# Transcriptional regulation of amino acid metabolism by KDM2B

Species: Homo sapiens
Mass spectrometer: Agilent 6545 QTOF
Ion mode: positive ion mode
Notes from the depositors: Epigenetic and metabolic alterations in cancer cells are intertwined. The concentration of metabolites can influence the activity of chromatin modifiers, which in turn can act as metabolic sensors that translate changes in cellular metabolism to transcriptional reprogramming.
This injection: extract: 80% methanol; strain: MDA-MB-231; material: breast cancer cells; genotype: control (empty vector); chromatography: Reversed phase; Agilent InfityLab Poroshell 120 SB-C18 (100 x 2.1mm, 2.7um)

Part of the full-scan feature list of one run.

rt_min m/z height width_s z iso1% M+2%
1.42 278.123 4.1e6 3 1 11 -
1.42 198.088 3.0e6 3 - - -
1.42 146.081 2.8e6 10 - - -
1.42 161.128 2.0e6 3 - - -
1.42 173.091 1.6e6 3 - - -
1.43 185.128 2.2e6 5 2 16 -
1.44 444.031 5.0e6 5 1 10 3
1.44 466.013 3.0e6 5 1 11 -
1.44 229.117 2.6e6 3 1 13 -
1.44 369.249 1.8e6 5 1 21 -
1.45 157.010 3.5e7 4 1 5 -
1.45 178.992 9.8e6 4 - - -
1.45 325.042 4.5e6 4 1 11 -
1.45 347.024 3.0e6 4 1 16 -
1.45 192.032 2.1e6 8 - - -
1.45 245.112 2.0e6 3 - - -
1.46 160.133 4.9e6 4 - - -
1.46 167.092 4.2e6 3 1 8 -
1.46 200.974 1.8e6 4 - - -
1.47 244.092 1.8e6 3 - - -
1.48 170.042 7.6e6 4 - - -
1.48 141.065 3.2e6 3 - - -
1.48 106.050 1.8e6 5 - - -
1.50 242.641 4.3e6 6 2 22 -
1.52 254.588 1.7e6 4 2 23 -
1.53 348.070 5.4e7 4 1 10 2
1.53 370.051 1.3e7 3 1 9 2
1.53 162.076 6.8e6 3 - - -
1.53 392.033 3.2e6 4 1 9 -
1.54 361.182 2.8e6 4 1 13 -
1.55 136.061 8.8e6 4 - - -
1.56 204.122 3.6e7 4 1 11 -
1.58 413.417 2.6e7 127 1 30 4
1.58 140.068 1.2e7 4 1 5 -
1.58 146.081 2.3e6 12 - - -
1.59 118.086 3.7e8 5 1 6 -
1.59 338.100 4.0e6 8 1 11 -
1.59 211.068 2.4e6 3 - - -
1.60 189.086 3.8e6 4 1 8 -
1.60 170.096 2.1e6 19 - - -
1.61 664.117 5.0e7 3 1 24 5
1.61 332.561 1.5e7 3 2 25 -
1.61 686.096 7.1e6 3 1 21 -
1.61 364.064 3.7e6 4 1 11 -
1.61 675.107 2.9e6 3 2 58 -
1.61 219.133 1.8e6 4 1 11 -
1.62 112.051 1.5e6 3 - - -
1.62 168.065 1.5e6 3 - - -
1.63 330.072 2.2e7 8 1 11 4
1.63 971.198 4.6e6 3 1 41 14
1.64 637.156 6.3e6 7 - - -
1.66 308.090 1.1e9 5 1 10 4
1.66 615.174 8.1e7 5 1 23 9
1.66 179.048 5.4e6 5 - - -
1.66 340.079 4.2e6 5 1 11 -
1.66 276.118 3.0e6 5 1 13 -
1.66 306.129 2.8e6 4 - - -
1.66 324.085 2.0e6 5 - - -
1.67 922.255 6.2e6 5 1 42 29
1.67 233.058 2.3e6 5 1 8 -
1.69 638.157 1.7e6 6 - - -
1.70 280.138 1.4e7 5 1 11 -
1.70 290.080 9.4e6 5 1 10 5
1.70 176.055 5.3e6 5 1 7 -
1.70 262.127 1.9e6 5 1 11 -
1.71 430.443 3.3e6 235 - - -
1.72 102.128 3.7e7 6 1 7 -
1.75 150.058 1.2e8 4 1 5 5
1.75 133.032 1.7e7 4 - - -
1.75 104.053 4.9e6 4 - - -
1.75 219.097 4.7e6 5 1 8 -
1.75 172.040 3.0e6 3 - - -
1.78 166.053 1.7e7 8 1 6 4
1.79 148.042 2.4e7 7 1 6 -
1.79 508.002 1.7e6 21 - - -
1.81 210.060 2.3e7 6 1 7 1
1.81 215.016 7.5e6 6 1 7 1
1.81 193.034 1.9e6 6 - - -
1.81 509.153 1.8e6 5 1 20 -
1.81 129.018 1.7e6 6 - - -
1.82 344.090 1.9e6 5 1 15 -
1.83 123.055 5.9e7 4 1 7 -
1.83 171.149 3.0e6 39 - - -
1.85 249.089 2.7e6 4 - - -
1.86 470.144 2.8e7 6 1 19 3
1.88 492.125 1.9e6 6 1 21 4
1.89 152.070 3.4e6 3 - - -
1.90 170.081 7.4e7 3 1 9 -
1.94 174.160 4.8e6 6 - - -
1.94 274.091 3.6e6 8 1 12 -
1.96 425.104 3.1e6 9 - - -
1.96 203.102 2.3e6 4 - - -
1.96 314.083 1.6e6 6 - - -
1.97 130.050 2.9e8 6 1 6 1
1.97 259.092 4.8e7 5 1 11 1
1.97 152.031 2.4e7 5 1 5 1
1.97 84.045 1.4e7 6 1 5 -
1.97 281.074 1.1e7 5 1 10 2
1.98 147.076 2.0e6 4 - - -
2.00 175.107 1.6e6 4 - - -
2.01 162.076 2.5e6 5 - - -
2.02 424.102 2.0e7 9 - - -
2.07 212.052 1.5e7 6 1 8 -
2.07 380.111 3.3e6 6 1 14 4
2.08 307.082 8.5e7 5 2 24 -
2.08 190.070 7.9e7 6 1 8 1
2.08 613.160 3.5e7 5 1 25 10
2.08 401.116 1.2e7 5 1 16 3
2.08 235.128 7.5e6 7 1 11 -
2.08 172.060 6.9e6 6 1 9 -
2.08 308.081 6.4e6 5 2 26 -
2.08 148.060 3.6e6 6 - - -
2.08 379.134 2.4e6 4 - - -
2.08 228.026 2.2e6 6 1 9 7
2.09 113.035 2.4e6 5 - - -
2.09 245.076 2.1e6 5 1 9 -
2.14 219.133 1.3e7 4 1 9 -
2.18 322.077 3.6e7 6 1 13 2
2.18 344.057 3.8e6 6 1 12 2
2.21 220.081 2.0e6 4 - - -
2.25 305.097 5.0e6 4 1 11 -
2.26 193.067 3.3e6 4 2 16 -
2.27 385.128 1.1e7 4 1 14 4
2.27 401.123 5.2e6 4 1 17 4
2.27 201.065 2.1e6 4 2 21 -
2.27 383.112 1.8e6 4 1 17 -
2.28 320.090 2.7e6 5 1 12 -
2.28 344.133 2.1e6 8 1 17 3
2.29 182.081 2.8e8 5 1 10 -
2.29 165.054 2.7e7 5 1 10 -
2.29 136.076 2.3e7 5 1 9 -
2.29 363.154 1.2e7 4 1 19 2
2.29 123.044 8.1e6 5 1 7 -
2.29 260.196 6.4e6 4 1 13 -
2.29 204.062 5.9e6 6 1 10 -
2.29 119.049 3.7e6 5 - - -
2.29 147.044 3.5e6 5 - - -
2.29 91.054 2.6e6 5 1 6 -
2.29 95.049 2.3e6 5 1 8 -
2.33 322.106 9.8e6 3 1 11 4
2.35 338.101 7.0e6 6 1 12 4
2.35 132.065 5.6e6 5 - - -
2.35 388.109 3.9e6 5 2 29 -
2.36 90.055 1.7e6 6 - - -
2.38 156.138 1.7e6 5 - - -
2.50 150.968 1.7e6 131 - - -
2.56 154.083 5.1e6 6 1 6 -
2.57 132.102 5.9e8 6 1 7 -
2.57 86.097 1.0e8 6 1 7 -
2.57 263.195 6.2e6 4 1 13 -
2.61 218.138 1.1e7 5 1 10 -
2.62 268.103 5.1e6 4 1 12 -
2.65 198.087 4.9e6 4 1 8 -
2.73 154.083 3.1e6 6 1 7 -
2.74 132.102 5.7e8 5 1 6 -
2.74 86.097 5.8e7 5 1 7 -
2.74 380.111 2.7e7 5 1 14 4
2.74 263.195 5.2e6 5 1 15 -
2.88 284.098 5.4e6 5 1 10 1
2.88 322.105 2.0e6 5 1 12 4
2.88 146.081 1.5e6 5 - - -
2.91 294.154 4.1e6 18 - - -
2.92 269.088 2.2e7 4 1 10 1
2.92 137.045 2.1e7 5 1 5 -
2.92 314.145 3.0e6 5 1 13 -
2.92 666.130 1.6e6 5 1 26 5
3.09 362.100 2.5e6 5 1 14 4
3.13 194.048 1.5e7 5 1 7 -
3.15 261.144 1.7e6 5 - - -
3.27 203.138 1.6e6 5 - - -
3.49 144.047 2.1e6 4 - - -
3.77 194.048 1.6e6 4 - - -
3.85 181.987 1.6e6 218 - - -
3.92 144.065 1.5e6 4 - - -
3.99 166.086 7.5e8 4 1 10 -
3.99 120.081 1.8e8 4 1 9 -
3.99 331.164 2.0e7 4 1 18 2
3.99 103.054 1.6e7 4 1 7 -
3.99 131.049 3.8e6 4 - - -
3.99 188.068 3.6e6 4 1 9 -
3.99 149.059 2.9e6 5 1 11 -
3.99 107.049 2.8e6 4 1 7 -
3.99 95.049 2.0e6 4 - - -
3.99 266.010 1.6e6 6 1 12 21
3.99 297.029 1.5e6 5 1 15 -
4.10 434.121 2.3e6 5 1 17 3
4.19 328.138 3.0e6 8 1 16 2
4.28 232.154 7.9e7 3 1 12 1
4.28 219.134 2.1e6 4 - - -
4.30 246.144 2.1e6 5 - - -
4.47 237.123 2.3e6 4 1 14 -
4.49 319.034 1.9e6 4 - - -
4.50 220.118 2.2e8 4 1 10 1
4.50 265.175 6.6e6 4 1 12 -
4.50 291.172 3.3e6 6 1 14 -
4.50 246.114 2.6e6 6 - - -
4.50 242.099 2.4e6 4 1 8 -
4.50 202.107 2.2e6 4 - - -
4.51 203.138 5.7e6 4 1 10 -
4.52 100.076 1.6e6 215 - - -
4.55 233.058 1.6e6 4 - - -
4.62 233.149 1.8e6 4 - - -
4.62 195.122 1.7e6 4 1 8 -
4.63 247.128 2.6e6 5 1 9 -
4.67 261.144 4.4e6 4 1 11 1
4.98 152.128 1.9e6 4 - - -
5.22 146.117 3.1e6 3 - - -
5.23 205.097 1.4e8 4 1 12 1
5.23 188.070 4.8e7 4 1 13 -
5.23 409.187 7.0e6 3 1 23 4
5.37 298.096 2.6e7 4 1 12 4
5.37 192.068 3.2e6 4 - - -
5.38 222.079 2.1e6 6 1 7 -
5.38 144.065 2.0e6 6 1 5 -
5.38 296.081 1.5e6 6 1 12 -
5.39 208.063 3.3e6 7 1 7 -
5.40 314.091 3.4e6 6 1 12 5
5.44 267.133 1.6e6 4 - - -
5.52 295.127 2.7e6 4 1 16 2
5.65 261.144 2.0e6 4 - - -
5.66 246.169 3.5e6 4 1 12 -
5.73 231.170 4.5e6 4 1 12 -
5.87 115.075 4.4e7 5 1 7 -
5.87 132.102 4.9e6 6 - - -
5.87 130.159 4.2e6 5 1 8 -
5.87 97.065 3.9e6 5 1 7 -
5.87 180.102 2.1e6 4 - - -
5.89 157.133 1.7e6 66 - - -
5.94 261.144 2.4e6 5 - - -
5.99 114.091 6.1e6 5 - - -
6.01 180.065 1.9e6 4 - - -
6.12 335.105 2.4e6 4 1 16 5
6.15 196.002 6.9e6 296 1 4 1
6.15 163.976 6.5e6 352 - - -
6.25 442.147 2.7e6 4 1 22 4
6.28 300.201 1.9e6 13 1 13 -
6.38 234.133 8.9e7 4 1 11 1
6.38 305.187 5.7e6 5 1 14 -
6.38 279.190 4.8e6 4 1 13 -
6.38 260.129 4.3e6 5 - - -
6.39 454.248 4.6e6 4 2 54 -
6.54 265.154 3.3e6 4 1 14 1
6.66 194.081 5.9e6 5 1 10 -
6.66 239.138 2.6e6 5 1 12 -
6.86 245.185 1.9e6 4 - - -
6.86 318.190 1.7e6 29 - - -
6.87 344.227 4.9e6 7 1 15 2
6.92 329.148 3.6e6 5 1 20 3
6.95 149.117 1.9e6 6 1 7 -
6.97 113.096 3.2e6 8 - - -
7.22 210.134 3.0e6 4 1 9 -
7.26 245.185 7.1e6 5 1 13 1
7.41 388.254 7.9e6 5 1 17 3
7.62 953.487 1.7e6 5 1 10 -
7.69 953.292 1.6e6 4 - - -
7.69 953.090 1.6e6 4 - - -
7.70 956.293 1.6e6 4 1 13 -
7.77 565.923 3.0e6 4 - - -
7.77 646.625 2.8e6 4 - - -
7.77 904.871 2.8e6 4 1 8 -
7.77 566.048 2.6e6 4 - - -
7.77 646.770 2.5e6 4 - - -
7.77 646.481 2.4e6 4 - - -
7.77 565.798 2.3e6 4 2 41 -
7.77 904.671 2.2e6 4 1 20 -
7.77 754.229 2.0e6 4 - - -
7.77 1130.838 1.9e6 4 1 15 -
7.77 646.912 1.8e6 4 - - -
7.77 754.062 1.7e6 4 3 105 -
7.77 566.175 1.6e6 4 - - -
7.77 905.271 1.5e6 4 - - -
7.78 948.086 3.9e6 5 1 10 -
7.78 948.286 3.7e6 4 1 4 -
7.78 790.240 3.4e6 5 - - -
7.78 947.885 3.0e6 5 1 34 -
7.78 677.494 2.8e6 4 - - -
7.78 790.075 2.6e6 5 3 120 -
7.78 677.637 2.6e6 4 - - -
7.78 790.576 2.4e6 5 - - -
7.78 592.933 2.4e6 4 - - -
7.78 593.057 2.3e6 5 - - -
7.78 905.071 2.3e6 4 - - -
7.78 677.349 2.2e6 5 - - -
7.78 677.779 2.0e6 5 - - -
7.78 1184.856 1.7e6 4 1 19 -
7.78 592.806 1.6e6 5 2 61 -
7.78 593.183 1.6e6 4 - - -
7.80 948.487 2.4e6 5 - - -
7.80 951.285 2.0e6 6 1 12 -
7.80 951.487 1.9e6 6 1 8 -
7.81 335.105 4.7e7 4 1 18 4
7.81 951.084 1.7e6 6 1 23 -
7.88 432.280 7.3e6 4 1 20 3
8.01 279.169 8.7e6 5 1 17 2
8.01 620.034 1.9e6 5 3 106 -
8.05 204.136 8.3e6 4 2 22 -
8.05 407.264 7.9e6 4 1 22 3
8.16 111.117 1.6e7 5 1 10 -
8.16 129.127 2.4e6 5 - - -
8.16 192.196 2.0e6 5 1 10 -
8.28 476.307 5.4e6 5 1 23 5
8.44 393.173 9.9e7 5 1 20 2
8.45 204.122 2.0e6 6 1 11 -
8.64 520.331 3.3e6 5 1 25 4
8.67 185.164 4.4e6 11 1 10 -
8.67 359.228 1.6e6 4 - - -
8.71 381.100 1.6e6 5 2 37 -
8.95 185.164 4.4e6 9 1 10 -
8.95 564.357 2.4e6 4 1 28 5
8.98 163.133 8.5e6 5 1 10 -
8.98 180.159 3.5e6 5 1 9 -
8.98 208.190 1.9e6 5 1 9 -
8.98 117.091 1.6e6 5 - - -
9.14 109.101 1.3e8 5 1 10 -
9.14 127.112 3.0e7 5 1 9 -
9.14 145.122 2.6e7 5 1 9 -
9.14 234.186 3.1e6 5 1 11 -
9.14 162.149 3.0e6 5 - - -
9.14 167.104 1.8e6 5 1 9 -
9.28 444.281 2.3e6 4 1 23 3
9.30 642.189 1.8e6 8 1 29 12
9.33 309.126 1.3e7 5 1 17 5
9.40 199.180 4.3e6 7 1 11 -
9.42 353.116 1.8e7 5 1 18 4
9.47 309.126 2.0e7 6 1 15 4
9.49 702.697 1.8e6 5 3 92 -
9.54 163.133 3.8e6 5 1 9 -
9.55 170.096 3.8e6 35 - - -
9.55 175.090 2.6e6 34 1 8 -
9.55 159.112 1.6e6 448 - - -
9.59 88.076 6.8e6 539 1 5 -
9.59 218.211 1.6e6 4 - - -
9.62 353.116 2.3e7 4 1 18 4
9.73 199.180 2.4e7 6 1 13 1
9.76 191.127 1.5e6 4 1 9 -
9.79 337.259 2.0e6 4 1 18 -
9.79 292.201 2.0e6 4 1 17 -
9.87 572.314 3.3e6 4 1 24 5
9.87 335.105 3.0e6 4 1 16 5
9.89 171.149 7.2e6 467 1 9 -
9.91 355.063 2.9e7 5 1 21 4
10.07 199.180 1.1e7 7 1 12 -
10.14 456.124 3.0e7 5 1 23 8
10.17 163.075 1.6e6 10 1 12 -
10.29 169.133 7.2e6 10 - - -
10.56 771.436 2.3e6 5 2 76 -
10.74 216.159 1.9e6 5 1 12 -
10.78 367.132 2.8e6 5 1 18 4
10.92 456.126 3.8e7 5 1 23 7
10.95 236.073 2.3e6 7 1 12 5
10.98 213.195 1.8e6 9 - - -
11.04 367.132 8.3e6 5 1 19 4
11.18 179.106 1.6e6 5 1 10 -
11.23 213.195 5.9e6 6 1 13 -
11.34 367.132 1.9e6 4 1 19 5
11.41 161.153 2.8e6 5 1 9 -
11.41 143.143 2.1e6 5 1 13 -
11.42 223.144 2.5e6 5 1 12 -
11.45 679.437 1.7e7 5 1 35 8
11.45 340.222 7.4e6 5 2 38 -
11.55 213.195 1.8e6 6 - - -
11.72 133.101 9.5e6 97 1 11 -
11.76 300.277 4.9e6 6 2 37 -
11.87 230.175 1.1e7 5 1 13 1
11.87 212.164 5.2e6 5 1 13 -
11.87 275.232 4.9e6 5 1 13 -
12.02 163.111 1.4e7 5 1 12 -
12.02 482.235 1.6e6 5 1 28 -
12.10 246.242 1.6e6 5 1 15 -
12.12 227.211 4.6e6 5 1 12 -
12.19 216.195 4.3e6 5 1 12 -
12.26 227.211 7.2e6 5 1 13 -
12.26 223.096 5.1e6 5 1 13 -
12.26 177.054 4.2e6 5 1 10 -
12.26 268.153 2.4e6 5 1 16 -
12.27 241.226 4.2e6 5 1 14 -
12.43 240.159 1.8e6 5 - - -
12.48 232.190 2.0e6 5 1 12 -
12.53 270.169 1.7e6 5 1 14 -
12.57 307.096 2.0e6 5 1 21 3
12.61 241.227 1.8e7 6 1 16 1
12.64 268.153 8.2e6 5 1 15 -
12.64 296.185 2.7e6 5 1 18 -
12.71 197.164 2.0e6 6 1 13 -
12.72 272.185 2.2e6 5 1 13 -
12.72 255.158 1.6e6 5 1 15 -
12.74 837.531 1.7e7 4 1 43 13
12.74 419.269 1.2e7 5 2 42 -
12.77 158.154 7.0e7 5 1 10 -
12.77 203.211 2.9e6 5 1 12 -
12.82 179.106 3.6e6 6 - - -
12.86 244.190 1.5e8 5 1 15 1
12.86 226.180 6.2e7 5 1 15 1
12.86 289.248 3.7e7 5 1 15 1
12.86 258.205 8.3e6 5 1 15 -
12.86 198.185 3.6e6 5 - - -
12.86 266.172 3.6e6 5 1 15 -
12.86 240.195 2.2e6 5 - - -
12.86 487.374 2.1e6 4 1 32 6
12.86 273.205 1.9e6 5 1 18 -
